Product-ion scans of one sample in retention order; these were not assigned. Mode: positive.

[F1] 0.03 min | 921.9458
185.9482 | 35; 300.8614 | 33; 523.7822 | 35; 582.7500 | 30; 585.7375 | 34; 622.0220 | 29; 668.9429 | 26; 677.9785 | 32; 694.4838 | 34; 724.0338 | 26; 757.9840 | 28; 789.9810 | 100; 872.2569 | 29

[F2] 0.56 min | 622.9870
287.9461 | 5; 289.9430 | 5; 331.9500 | 10; 333.9469 | 6; 351.9555 | 9; 353.9540 | 5; 393.9701 | 23; 413.9762 | 13; 415.9701 | 17; 455.9861 | 22; 457.9790 | 5; 475.9916 | 20; 477.9879 | 39; 478.9873 | 5; 540.0038 | 100; 541.0065 | 13; 558.0182 | 31

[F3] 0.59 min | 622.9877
289.9413 | 6; 331.9531 | 9; 351.9580 | 6; 393.9683 | 18; 413.9754 | 11; 415.9720 | 15; 455.9857 | 18; 457.9822 | 7; 475.9928 | 21; 477.9884 | 34; 540.0049 | 100; 541.0093 | 13; 558.0163 | 31

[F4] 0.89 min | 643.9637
158.9662 | 31; 168.9748 | 35; 174.9413 | 50; 191.0764 | 31; 220.9356 | 22; 226.9496 | 82; 227.9557 | 24; 232.8921 | 23; 242.9267 | 26; 258.8947 | 20; 288.9183 | 19; 288.9391 | 19; 304.8968 | 100; 343.7895 | 28; 343.8321 | 19; 372.8865 | 36; 388.9626 | 19; 524.8226 | 21

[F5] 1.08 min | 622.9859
289.9446 | 6; 311.9476 | 5; 331.9520 | 11; 351.9590 | 6; 353.9569 | 7; 393.9702 | 21; 395.9672 | 5; 413.9761 | 12; 415.9722 | 13; 455.9865 | 19; 457.9834 | 6; 475.9930 | 18; 477.9895 | 36; 478.9865 | 6; 540.0050 | 100; 541.0064 | 13; 558.0167 | 32; 559.0217 | 4

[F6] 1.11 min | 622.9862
289.9413 | 7; 329.9580 | 6; 331.9524 | 10; 333.9503 | 5; 351.9595 | 10; 353.9566 | 5; 373.9655 | 6; 393.9692 | 20; 413.9765 | 15; 415.9705 | 12; 455.9873 | 19; 457.9818 | 5; 475.9928 | 22; 477.9883 | 37; 540.0057 | 100; 541.0062 | 12; 558.0146 | 32; 559.0212 | 6

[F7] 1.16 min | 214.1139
98.0603 | 27; 98.0873 | 8; 110.0611 | 7; 127.0856 | 32; 128.0887 | 18; 149.1027 | 9; 155.0806 | 100; 156.0832 | 8; 160.9127 | 12; 166.9377 | 8; 176.9417 | 13; 184.9543 | 23; 186.9522 | 7; 194.9408 | 17; 197.0969 | 8; 202.9640 | 21; 203.9427 | 15; 204.9494 | 11

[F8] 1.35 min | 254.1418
97.0793 | 2; 98.0605 | 3; 99.0653 | 2; 113.0271 | 2; 122.1004 | 3; 124.1124 | 3; 125.0715 | 9; 140.0812 | 3; 165.0947 | 2; 166.1330 | 3; 167.1173 | 31; 169.1314 | 3; 194.1276 | 17; 195.1113 | 100; 196.1162 | 16; 197.1240 | 8; 220.1117 | 5; 237.1333 | 6

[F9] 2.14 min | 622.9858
269.9363 | 5; 289.9428 | 5; 311.9467 | 5; 331.9518 | 10; 351.9604 | 7; 393.9707 | 19; 395.9665 | 5; 413.9767 | 12; 415.9727 | 15; 455.9864 | 17; 457.9807 | 5; 475.9916 | 21; 477.9886 | 36; 478.9869 | 5; 540.0051 | 100; 541.0052 | 10; 558.0167 | 32

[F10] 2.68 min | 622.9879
125.9924 | 4; 289.9423 | 7; 331.9523 | 10; 351.9576 | 7; 353.9572 | 5; 393.9690 | 18; 413.9753 | 12; 415.9745 | 14; 455.9870 | 16; 457.9803 | 7; 475.9929 | 18; 477.9882 | 36; 478.9937 | 4; 540.0067 | 100; 541.0063 | 14; 558.0179 | 30

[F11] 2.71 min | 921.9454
507.0426 | 30; 622.0261 | 100; 638.7720 | 30; 644.0304 | 35; 719.5833 | 28; 789.9916 | 34

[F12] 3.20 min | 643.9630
269.8899 | 60; 297.8200 | 56; 304.1199 | 85; 368.9420 | 61; 399.7652 | 52; 425.3745 | 79; 440.8931 | 55; 441.9291 | 81; 448.8807 | 58; 460.2807 | 68; 480.7990 | 52; 526.8203 | 64; 602.0333 | 100

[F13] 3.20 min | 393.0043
138.9692 | 3; 156.8860 | 3; 156.9801 | 33; 157.9862 | 4; 165.0063 | 3; 174.8939 | 2; 174.9906 | 49; 175.9894 | 4; 177.0018 | 3; 193.0002 | 100; 194.0032 | 2; 211.0131 | 39; 212.0110 | 4; 226.9827 | 3; 256.9966 | 3; 275.0068 | 13; 292.9160 | 2; 293.0173 | 15

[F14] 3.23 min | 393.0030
127.9941 | 2; 128.9881 | 2; 138.9717 | 6; 149.0277 | 2; 156.9786 | 19; 165.0090 | 4; 174.9916 | 40; 183.0103 | 2; 192.0160 | 1; 193.0010 | 100; 194.0037 | 4; 211.0123 | 35; 216.0140 | 2; 249.0413 | 2; 256.9975 | 2; 275.0065 | 20; 293.0188 | 16; 311.0212 | 2

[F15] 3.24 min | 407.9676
117.9689 | 13; 151.9808 | 13; 153.9567 | 10; 161.9598 | 15; 161.9766 | 11; 162.9656 | 12; 172.9550 | 13; 177.9554 | 13; 179.9686 | 38; 189.9548 | 60; 190.9657 | 33; 199.9818 | 10; 205.9532 | 15; 207.9670 | 100; 208.9756 | 15; 225.9761 | 20; 289.9794 | 13; 308.9881 | 12

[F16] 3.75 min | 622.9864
289.9445 | 6; 290.9251 | 5; 291.9362 | 4; 331.9513 | 12; 351.9597 | 11; 353.9533 | 5; 393.9683 | 19; 395.9660 | 5; 413.9747 | 16; 415.9698 | 12; 455.9868 | 16; 457.9817 | 6; 475.9921 | 18; 477.9885 | 38; 478.9850 | 6; 540.0043 | 100; 541.0066 | 11; 558.0151 | 35

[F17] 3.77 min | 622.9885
269.9348 | 5; 287.9464 | 5; 289.9401 | 6; 329.9573 | 5; 331.9520 | 11; 351.9630 | 6; 393.9674 | 21; 413.9749 | 12; 415.9689 | 16; 455.9876 | 18; 457.9889 | 5; 475.9924 | 18; 477.9905 | 31; 540.0047 | 100; 541.0092 | 14; 558.0184 | 27

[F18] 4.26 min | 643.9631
193.9209 | 49; 222.0293 | 54; 359.0066 | 100; 396.9989 | 56; 417.2922 | 73; 476.9150 | 53; 505.1502 | 55; 513.8544 | 60; 547.5637 | 58; 582.0038 | 47

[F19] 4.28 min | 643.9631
307.0798 | 57; 331.9250 | 51; 386.9284 | 56; 442.4618 | 60; 453.8359 | 67; 454.3303 | 78; 457.9999 | 68; 566.2450 | 49; 602.0401 | 49; 603.0226 | 100

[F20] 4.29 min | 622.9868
289.9423 | 6; 331.9535 | 11; 351.9598 | 11; 353.9552 | 4; 393.9689 | 19; 413.9750 | 15; 415.9715 | 13; 455.9866 | 21; 457.9865 | 4; 475.9931 | 19; 477.9881 | 42; 478.9864 | 4; 540.0062 | 100; 541.0096 | 12; 558.0164 | 33

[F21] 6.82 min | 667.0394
206.9758 | 2; 245.9955 | 3; 414.9828 | 3; 440.8840 | 2; 451.6902 | 2; 455.9906 | 2; 477.9932 | 5; 479.0041 | 2; 500.9119 | 3; 535.0026 | 2; 540.0166 | 11; 592.9909 | 2; 621.9130 | 3; 622.0314 | 100; 623.0367 | 21

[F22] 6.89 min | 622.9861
289.9432 | 7; 290.9288 | 4; 329.9595 | 4; 331.9540 | 11; 349.9618 | 4; 351.9608 | 8; 353.9532 | 5; 393.9695 | 25; 395.9687 | 5; 413.9757 | 17; 415.9724 | 11; 455.9862 | 17; 457.9834 | 7; 475.9938 | 24; 477.9886 | 35; 540.0049 | 100; 541.0109 | 11; 558.0170 | 31

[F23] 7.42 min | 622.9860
289.9424 | 8; 290.9261 | 5; 291.9393 | 4; 329.9548 | 5; 331.9523 | 14; 351.9585 | 10; 393.9711 | 24; 395.9635 | 5; 413.9777 | 15; 415.9712 | 17; 455.9866 | 18; 457.9851 | 8; 475.9919 | 22; 477.9893 | 39; 478.9885 | 5; 540.0054 | 100; 541.0077 | 13; 558.0165 | 31

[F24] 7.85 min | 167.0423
102.9710 | 6; 105.9440 | 6; 107.0746 | 14; 115.0033 | 8; 116.0038 | 5; 132.9652 | 8; 133.0122 | 33; 138.9837 | 6; 149.0454 | 7; 151.0231 | 100; 152.0084 | 5; 152.0267 | 16

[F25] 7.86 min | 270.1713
98.0599 | 37; 124.0752 | 6; 141.1047 | 17; 165.9005 | 5; 166.1207 | 22; 182.0771 | 5; 183.1497 | 71; 184.1506 | 11; 211.1417 | 100; 212.1460 | 26; 225.1599 | 5; 226.1443 | 11; 238.9666 | 7; 253.1715 | 8; 254.1605 | 6; 256.9818 | 14; 258.9605 | 5; 260.9563 | 6

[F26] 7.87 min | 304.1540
130.0737 | 8; 147.0921 | 11; 149.0593 | 8; 171.1465 | 6; 172.1133 | 10; 200.1055 | 31; 201.1030 | 7; 209.1153 | 7; 213.9544 | 7; 217.1034 | 7; 217.1348 | 41; 240.9651 | 7; 245.1275 | 100; 246.1274 | 36; 265.9947 | 7; 270.9453 | 7; 287.1539 | 19; 288.9861 | 7

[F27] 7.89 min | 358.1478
136.0697 | 8; 139.0876 | 11; 158.0578 | 8; 171.0860 | 8; 183.0942 | 7; 209.1034 | 9; 211.0849 | 9; 213.1586 | 8; 217.0956 | 42; 218.0746 | 8; 243.1129 | 100; 244.1146 | 22; 253.1716 | 8; 272.1316 | 10; 311.1979 | 12; 313.0333 | 10; 330.1881 | 22; 345.8216 | 7

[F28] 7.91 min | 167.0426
98.0596 | 7; 103.0583 | 14; 133.0141 | 87; 149.0462 | 14; 151.0238 | 100; 152.0213 | 7

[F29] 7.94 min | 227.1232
109.1023 | 10; 130.9654 | 7; 148.9337 | 7; 158.9280 | 14; 165.1362 | 8; 165.9685 | 8; 166.0621 | 18; 166.9384 | 17; 176.9308 | 13; 184.9560 | 24; 186.9316 | 11; 192.0192 | 7; 194.9411 | 40; 202.9650 | 66; 203.9781 | 9; 205.9448 | 8; 212.9490 | 100; 213.9514 | 7

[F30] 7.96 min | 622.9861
125.9888 | 6; 289.9383 | 9; 290.9249 | 6; 311.9466 | 7; 331.9529 | 19; 351.9620 | 11; 393.9685 | 30; 395.9675 | 6; 413.9764 | 20; 415.9717 | 18; 455.9868 | 26; 457.9809 | 8; 475.9948 | 32; 477.9896 | 44; 478.9806 | 9; 540.0045 | 100; 541.0068 | 12; 558.0191 | 38

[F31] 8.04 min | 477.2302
163.1127 | 7; 183.1089 | 5; 272.0637 | 6; 272.1787 | 5; 276.1581 | 13; 293.1937 | 5; 294.1659 | 44; 295.1687 | 6; 310.1532 | 5; 328.0539 | 5; 349.2392 | 8; 386.2019 | 7; 414.1930 | 10; 418.1848 | 19; 430.1818 | 10; 432.2011 | 100; 433.2065 | 21; 475.2429 | 8

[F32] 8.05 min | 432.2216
96.9943 | 11; 103.1232 | 12; 112.0806 | 11; 182.1276 | 12; 221.1576 | 8; 222.1501 | 15; 249.1544 | 18; 250.1532 | 10; 260.0980 | 11; 267.1726 | 10; 269.0802 | 8; 284.1684 | 8; 322.9669 | 8; 360.9100 | 7; 370.1812 | 8; 387.1953 | 100; 388.1920 | 35; 389.1968 | 17

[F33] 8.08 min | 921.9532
145.0966 | 47; 250.0796 | 52; 299.1960 | 53; 306.9795 | 63; 316.1528 | 49; 417.0299 | 53; 429.0251 | 47; 442.0048 | 58; 482.8743 | 61; 622.0112 | 100; 622.0496 | 68; 684.3026 | 54; 741.5852 | 65; 779.9064 | 63; 815.6797 | 46; 858.8367 | 50; 871.0137 | 46; 877.4795 | 49

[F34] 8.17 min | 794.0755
117.0689 | 1; 144.0807 | 100; 145.0829 | 10; 173.1072 | 71; 174.1111 | 9; 455.9907 | 1; 622.0308 | 33; 623.0358 | 4; 624.0293 | 1; 643.9962 | 1

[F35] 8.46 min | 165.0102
112.0097 | 23; 122.0851 | 17; 130.0220 | 23; 133.0111 | 60; 134.9430 | 20; 149.0359 | 17; 151.0217 | 100; 152.0271 | 22

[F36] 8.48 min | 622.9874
287.9432 | 5; 291.9378 | 5; 329.9561 | 6; 331.9516 | 14; 351.9570 | 13; 353.9525 | 5; 371.9641 | 5; 373.9624 | 5; 393.9692 | 22; 413.9740 | 15; 415.9713 | 14; 455.9830 | 20; 457.9810 | 7; 475.9897 | 24; 477.9866 | 41; 540.0030 | 100; 541.0038 | 12; 558.0135 | 36

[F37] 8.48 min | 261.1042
103.0544 | 16; 105.0709 | 11; 120.0792 | 100; 124.0652 | 13; 130.0653 | 14; 146.0532 | 8; 158.1008 | 9; 159.0987 | 8; 160.1117 | 21; 170.0683 | 68; 170.0928 | 33; 171.1015 | 7; 187.1210 | 40; 188.1288 | 7; 215.1082 | 13; 216.0943 | 11; 234.1137 | 7; 243.1152 | 8

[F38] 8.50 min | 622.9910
269.9387 | 5; 274.9350 | 5; 289.9448 | 10; 331.9509 | 8; 351.9628 | 7; 352.9429 | 6; 353.9539 | 5; 393.9716 | 25; 413.9767 | 15; 415.9738 | 12; 455.9898 | 20; 457.9821 | 7; 475.9935 | 24; 477.9910 | 42; 478.9907 | 5; 540.0067 | 100; 541.0096 | 11; 558.0162 | 31

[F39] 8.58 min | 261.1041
111.0432 | 4; 114.0534 | 35; 115.0561 | 4; 120.0807 | 100; 121.0808 | 14; 125.0686 | 7; 169.0595 | 9; 170.0682 | 54; 171.0715 | 6; 172.0737 | 6; 175.0843 | 10; 188.1135 | 6; 215.0465 | 5; 216.0892 | 5; 220.9154 | 4; 233.1204 | 8; 242.2052 | 5; 244.9210 | 4

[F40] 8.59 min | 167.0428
115.0009 | 12; 130.0600 | 17; 133.0139 | 52; 134.0143 | 14; 151.0226 | 100; 156.9993 | 18; 162.0424 | 17; 165.0242 | 13

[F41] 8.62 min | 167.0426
103.0461 | 32; 115.0012 | 100; 120.0802 | 34; 130.9879 | 39; 133.0119 | 61; 133.9292 | 46; 135.9464 | 40; 139.1213 | 31; 149.0391 | 30; 151.0255 | 90; 152.0152 | 46

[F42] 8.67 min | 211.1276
97.0787 | 5; 114.0898 | 11; 125.1490 | 5; 127.0819 | 6; 138.1272 | 29; 139.1305 | 5; 153.0643 | 11; 154.0745 | 100; 155.0717 | 5; 155.1551 | 5; 162.9892 | 4; 166.9449 | 5; 183.0109 | 5; 183.1473 | 30; 184.9515 | 8; 185.0055 | 4; 186.9324 | 5; 194.1167 | 15

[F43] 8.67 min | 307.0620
96.0655 | 18; 108.0448 | 18; 120.0436 | 31; 122.0719 | 34; 123.0783 | 31; 124.0861 | 48; 125.0717 | 10; 136.0382 | 19; 138.0562 | 9; 148.0491 | 22; 184.0044 | 77; 186.0320 | 29; 204.0414 | 100; 204.9405 | 7; 213.1100 | 24; 236.8746 | 10; 241.1066 | 83; 242.1136 | 11

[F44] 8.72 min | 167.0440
102.9705 | 13; 103.0539 | 12; 115.0033 | 22; 120.0802 | 11; 133.0117 | 36; 149.0406 | 27; 151.0253 | 100; 152.0226 | 29; 153.0240 | 11

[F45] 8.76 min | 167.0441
109.0837 | 14; 122.9974 | 15; 132.0097 | 19; 132.9954 | 19; 133.0133 | 79; 134.0128 | 43; 149.0412 | 21; 150.0522 | 20; 151.0217 | 100; 152.0210 | 27; 153.0336 | 19

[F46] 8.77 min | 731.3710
112.0845 | 11; 123.0594 | 12; 175.1170 | 11; 183.0848 | 11; 227.1314 | 9; 267.1411 | 9; 268.9865 | 10; 278.1404 | 13; 297.1581 | 13; 331.1946 | 100; 332.2018 | 36; 335.2005 | 10; 348.1985 | 9; 613.0359 | 9; 683.3921 | 15; 684.4066 | 12; 695.4019 | 19; 729.4138 | 43

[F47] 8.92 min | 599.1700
95.0603 | 2; 149.0074 | 2; 198.9951 | 2; 215.1600 | 2; 236.1017 | 2; 301.0736 | 32; 302.0730 | 3; 319.2550 | 4; 320.1739 | 2; 320.2257 | 3; 321.1301 | 100; 322.1313 | 25; 323.0624 | 7; 323.1355 | 4; 397.1431 | 2; 412.0400 | 2; 533.7045 | 2; 597.2073 | 3

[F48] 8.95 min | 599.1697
179.0499 | 4; 233.8775 | 5; 237.1089 | 4; 239.8896 | 4; 301.0706 | 46; 302.0702 | 4; 302.1164 | 3; 321.1305 | 100; 322.1311 | 24; 323.0554 | 7; 324.0518 | 5; 325.0282 | 5; 325.3635 | 4; 389.0382 | 12; 431.1080 | 4; 477.8488 | 4; 558.0232 | 4; 580.1972 | 5

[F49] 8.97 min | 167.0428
121.0398 | 5; 124.0886 | 7; 132.9925 | 6; 133.0135 | 44; 134.0183 | 12; 135.0118 | 6; 149.0448 | 9; 150.0083 | 6; 151.0250 | 100; 152.0241 | 21; 153.0203 | 9; 156.9970 | 13

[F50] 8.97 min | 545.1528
107.0885 | 4; 135.0794 | 9; 136.0798 | 4; 137.0726 | 3; 157.0142 | 3; 201.1148 | 3; 245.1288 | 6; 250.9290 | 3; 272.0129 | 3; 272.1286 | 4; 296.9924 | 4; 301.0723 | 100; 301.1547 | 6; 302.0732 | 25; 303.0754 | 11; 319.0966 | 6; 330.4023 | 3; 361.0639 | 3

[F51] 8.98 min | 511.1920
119.0838 | 6; 160.0553 | 6; 172.0343 | 5; 172.9739 | 5; 217.1423 | 5; 243.1179 | 5; 251.9507 | 5; 267.1110 | 100; 268.1101 | 11; 301.0822 | 8; 317.0404 | 5; 319.0937 | 12; 326.8961 | 7; 335.0348 | 6; 348.2363 | 5; 367.0730 | 5; 399.9351 | 5; 451.0555 | 5

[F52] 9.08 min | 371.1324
167.0548 | 24; 169.0964 | 25; 185.0469 | 31; 186.9920 | 23; 224.0730 | 29; 241.0936 | 100; 251.0791 | 23; 252.9630 | 27; 256.0278 | 25; 258.8874 | 26; 260.1817 | 25; 277.0692 | 23; 293.1288 | 25; 295.1677 | 25; 323.1275 | 24; 328.1807 | 40; 347.1233 | 26; 369.3173 | 29

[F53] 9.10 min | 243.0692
103.0531 | 6; 130.0638 | 8; 145.0756 | 21; 154.0735 | 4; 167.0707 | 2; 170.0723 | 30; 171.0741 | 4; 172.0858 | 100; 173.0877 | 18; 182.0688 | 5; 190.1017 | 5; 197.9352 | 2; 198.0641 | 74; 199.0697 | 12; 200.0773 | 14; 201.0780 | 2; 216.0762 | 83; 217.0770 | 9

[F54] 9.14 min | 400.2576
133.0887 | 7; 140.0690 | 7; 148.9597 | 15; 178.9711 | 8; 185.1296 | 8; 195.0743 | 6; 203.0411 | 10; 209.0317 | 8; 209.8694 | 7; 232.0508 | 6; 239.0867 | 14; 239.1468 | 6; 245.0659 | 7; 281.0792 | 6; 332.1223 | 7; 348.9557 | 7; 398.3020 | 11; 398.3438 | 100

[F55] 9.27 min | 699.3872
121.0990 | 3; 157.1054 | 5; 158.0924 | 5; 175.1184 | 11; 193.0803 | 4; 229.1196 | 4; 250.1526 | 20; 278.1487 | 20; 289.1750 | 4; 296.1678 | 3; 314.1741 | 7; 331.1958 | 100; 332.2081 | 9; 333.2049 | 3; 351.2279 | 10; 681.4215 | 48; 682.4242 | 13; 683.4407 | 6

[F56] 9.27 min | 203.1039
101.9638 | 1; 103.0450 | 2; 115.0022 | 1; 115.0540 | 2; 117.0702 | 9; 126.9643 | 2; 128.0448 | 7; 130.0448 | 1; 130.0679 | 2; 140.9334 | 1; 143.0743 | 20; 144.0802 | 100; 144.1248 | 1; 145.0860 | 13; 146.0673 | 2; 184.9913 | 1; 185.9081 | 2; 186.0917 | 1

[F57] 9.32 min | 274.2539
102.0906 | 20; 106.0872 | 25; 109.0642 | 4; 121.0646 | 3; 129.1101 | 4; 136.0494 | 5; 155.9161 | 5; 162.9641 | 3; 186.9982 | 3; 200.1101 | 3; 212.2499 | 7; 213.2405 | 4; 230.2456 | 21; 231.2563 | 7; 256.2603 | 100; 257.2660 | 21; 258.2519 | 7; 272.2651 | 5

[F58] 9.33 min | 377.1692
97.8872 | 4; 107.0499 | 13; 135.0791 | 100; 136.0888 | 6; 191.1118 | 5; 198.0752 | 4; 209.1121 | 33; 210.1083 | 8; 212.1256 | 4; 214.0849 | 5; 217.0961 | 4; 223.8292 | 5; 236.1542 | 4; 302.0741 | 6; 319.1465 | 7; 329.1427 | 4; 335.1333 | 6; 374.2290 | 5

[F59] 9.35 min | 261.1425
97.0763 | 3; 103.0547 | 11; 105.0696 | 25; 112.0752 | 3; 113.0351 | 4; 114.0436 | 7; 120.0792 | 100; 121.0862 | 7; 129.0690 | 3; 132.0795 | 6; 144.0768 | 7; 146.0946 | 4; 188.1440 | 29; 189.1428 | 7; 198.1353 | 4; 216.1395 | 11; 226.0387 | 3; 233.1659 | 4

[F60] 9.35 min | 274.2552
98.0221 | 17; 102.0897 | 30; 105.0711 | 45; 106.0864 | 63; 119.0872 | 18; 133.9246 | 15; 156.0711 | 20; 174.0307 | 15; 174.0571 | 14; 192.1021 | 16; 192.9468 | 14; 207.0651 | 14; 214.1073 | 14; 214.2117 | 15; 225.0639 | 19; 228.0403 | 16; 256.2681 | 100; 257.2716 | 24

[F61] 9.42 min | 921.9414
219.0258 | 78; 298.1688 | 59; 303.1154 | 100; 315.8797 | 90; 333.1711 | 69; 352.9011 | 59; 363.0218 | 83; 425.8884 | 58; 438.9861 | 67; 457.0859 | 69; 484.9368 | 62; 519.7020 | 76; 548.1215 | 60; 644.0009 | 72; 649.9909 | 58; 786.0205 | 67; 817.0098 | 57; 921.9318 | 95

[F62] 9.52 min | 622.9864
125.9917 | 7; 292.9187 | 5; 311.9462 | 5; 331.9533 | 11; 333.9495 | 5; 351.9580 | 8; 393.9704 | 19; 395.9663 | 6; 413.9735 | 9; 415.9710 | 13; 455.9856 | 17; 457.9809 | 5; 475.9940 | 18; 477.9893 | 38; 478.9873 | 5; 540.0056 | 100; 541.0095 | 11; 558.0162 | 30

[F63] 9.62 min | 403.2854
114.0572 | 15; 129.1123 | 9; 130.0869 | 8; 131.0818 | 100; 132.0662 | 16; 132.0842 | 10; 147.1216 | 6; 149.0909 | 9; 153.1273 | 5; 155.0793 | 7; 156.1369 | 4; 227.1287 | 5; 229.9622 | 4; 294.2800 | 6; 349.2872 | 5; 367.2902 | 11; 385.3077 | 6; 401.3352 | 8

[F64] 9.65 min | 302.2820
108.0511 | 10; 112.9899 | 9; 123.0630 | 11; 135.0803 | 20; 146.0658 | 10; 151.0734 | 10; 170.9898 | 11; 182.9541 | 10; 185.1388 | 15; 207.0995 | 13; 240.9963 | 10; 253.1492 | 9; 258.2715 | 9; 268.9887 | 11; 284.2528 | 8; 284.2935 | 100; 285.3001 | 12; 286.0151 | 10

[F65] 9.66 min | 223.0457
95.0862 | 24; 118.0433 | 37; 138.9730 | 32; 139.0723 | 27; 151.0271 | 34; 153.1075 | 25; 165.0212 | 58; 192.0086 | 44; 196.9765 | 50; 207.0380 | 64; 209.0126 | 100

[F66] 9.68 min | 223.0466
105.0722 | 34; 109.1175 | 35; 114.0124 | 24; 114.0958 | 33; 121.0991 | 24; 128.0723 | 44; 140.0733 | 21; 149.1063 | 22; 165.0298 | 34; 176.9816 | 24; 191.0016 | 95; 205.8903 | 26; 207.0316 | 100; 208.0288 | 24; 209.0125 | 58; 210.0046 | 22; 210.9866 | 57

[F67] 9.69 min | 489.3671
95.0855 | 6; 135.0790 | 8; 147.0784 | 6; 170.0010 | 6; 209.1069 | 6; 231.1535 | 6; 267.0306 | 7; 287.6964 | 6; 300.0280 | 6; 316.9970 | 6; 320.2224 | 6; 331.1673 | 6; 426.3394 | 12; 427.3523 | 6; 444.3478 | 100; 445.3588 | 18; 453.1941 | 6; 460.9073 | 7

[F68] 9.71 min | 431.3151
100.0736 | 16; 128.0703 | 100; 129.0748 | 10; 137.0662 | 7; 143.0834 | 7; 145.0970 | 56; 146.0827 | 9; 149.1329 | 11; 159.1193 | 7; 163.1073 | 13; 170.0812 | 7; 201.0884 | 6; 221.1638 | 10; 349.3333 | 8; 395.3253 | 24; 396.3186 | 7; 397.3172 | 8; 413.3390 | 13

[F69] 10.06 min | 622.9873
287.9445 | 6; 289.9426 | 10; 290.9234 | 5; 331.9525 | 13; 351.9612 | 10; 353.9541 | 5; 371.9641 | 5; 393.9675 | 23; 413.9730 | 15; 415.9718 | 17; 455.9859 | 25; 457.9832 | 5; 475.9911 | 20; 477.9875 | 43; 540.0050 | 100; 541.0069 | 13; 558.0148 | 35; 559.0200 | 5

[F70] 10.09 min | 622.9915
289.9382 | 7; 329.9532 | 4; 331.9510 | 11; 351.9577 | 9; 393.9695 | 15; 395.9651 | 4; 413.9745 | 16; 415.9688 | 12; 455.9846 | 16; 457.9797 | 6; 475.9894 | 18; 477.9844 | 34; 478.9880 | 4; 540.0012 | 100; 541.0059 | 11; 558.0106 | 32; 559.0172 | 5

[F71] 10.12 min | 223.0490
107.0478 | 6; 128.0602 | 7; 132.9667 | 7; 164.9460 | 6; 168.0556 | 6; 169.0386 | 19; 180.0987 | 6; 190.9994 | 30; 191.7853 | 6; 192.0021 | 14; 192.9939 | 6; 205.0751 | 6; 207.0306 | 55; 208.0298 | 23; 208.7672 | 6; 209.0101 | 100; 210.0040 | 9; 214.9799 | 20

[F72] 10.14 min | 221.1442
103.0251 | 43; 121.0620 | 35; 128.0372 | 39; 129.0686 | 51; 134.1089 | 43; 151.0757 | 36; 163.0889 | 54; 177.1234 | 57; 180.1127 | 45; 191.0016 | 89; 207.0382 | 95; 209.0084 | 100

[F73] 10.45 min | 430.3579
107.0850 | 11; 118.0824 | 5; 133.0647 | 15; 135.0764 | 5; 137.0728 | 6; 141.0735 | 5; 191.1147 | 7; 193.1347 | 5; 195.1348 | 4; 229.9979 | 7; 231.9601 | 5; 235.0985 | 5; 249.1611 | 9; 285.0137 | 5; 311.2936 | 100; 312.2977 | 23; 369.0190 | 5; 387.2011 | 15

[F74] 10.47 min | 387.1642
117.0710 | 2; 132.0435 | 2; 141.0613 | 2; 175.0152 | 100; 176.0154 | 10; 177.0262 | 2; 193.0253 | 21; 225.0431 | 3; 227.0476 | 8; 231.0807 | 25; 243.0741 | 3; 249.0860 | 3; 275.0702 | 27; 275.1279 | 2; 276.0703 | 4; 324.3389 | 3; 331.1314 | 73; 332.1313 | 9

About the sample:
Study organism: Colostethus panamansis
Acquired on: maXis
Sample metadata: medium: R2A broth; setting: dorsal skin; extract: ethyl acetate
Project: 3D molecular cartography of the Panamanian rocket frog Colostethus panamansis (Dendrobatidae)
